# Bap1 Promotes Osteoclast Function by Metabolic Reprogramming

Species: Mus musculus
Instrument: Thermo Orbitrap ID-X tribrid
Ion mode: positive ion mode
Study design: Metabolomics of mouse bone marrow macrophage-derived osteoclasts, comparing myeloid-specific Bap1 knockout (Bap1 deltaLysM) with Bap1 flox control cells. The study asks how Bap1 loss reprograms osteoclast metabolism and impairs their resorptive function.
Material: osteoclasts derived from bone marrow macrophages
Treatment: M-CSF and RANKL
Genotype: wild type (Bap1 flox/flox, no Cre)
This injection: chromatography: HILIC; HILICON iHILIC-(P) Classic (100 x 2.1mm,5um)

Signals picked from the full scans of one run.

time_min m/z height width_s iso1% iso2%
4.45 658.067 2.6e4 25 - -
4.45 345.177 2.2e4 12 - -
4.45 275.160 2.1e4 9 - -
4.45 713.566 2.0e4 11 - -
4.45 494.297 1.9e4 37 - -
4.45 183.035 1.8e4 42 - -
4.45 470.558 1.7e4 19 - -
4.45 516.266 1.6e4 12 - -
4.45 557.366 1.6e4 19 - -
4.45 113.071 1.3e4 14 - -
4.45 313.546 1.1e4 28 - -
4.45 136.076 9.0e3 12 - -
4.45 271.189 8.8e3 7 - -
4.45 626.362 7.3e3 7 - -
4.48 364.221 1.3e5 7 32 -
4.48 204.134 7.1e4 14 - -
4.48 146.060 6.1e4 16 - -
4.48 210.043 5.5e4 7 - -
4.48 474.292 5.5e4 19 26 -
4.48 177.087 5.3e4 7 - -
4.48 144.081 4.7e4 12 - -
4.48 799.449 4.5e4 9 103 -
4.48 234.041 3.5e4 42 - -
4.48 358.172 3.3e4 11 - -
4.48 874.073 2.3e4 26 - -
4.48 470.334 2.3e4 11 - -
4.48 412.219 2.3e4 12 - -
4.48 142.061 2.0e4 11 - -
4.48 635.844 1.8e4 9 - -
4.48 469.241 1.7e4 11 - -
4.48 368.546 1.7e4 9 - -
4.48 416.556 1.6e4 30 - -
4.48 716.026 1.6e4 42 - -
4.48 345.003 1.5e4 30 - -
4.48 472.240 1.3e4 9 - -
4.48 683.446 1.2e4 11 - -
4.48 579.559 1.0e4 18 - -
4.51 118.065 6.8e4 16 - -
4.51 377.149 4.3e4 12 - -
4.51 660.880 3.7e4 7 - -
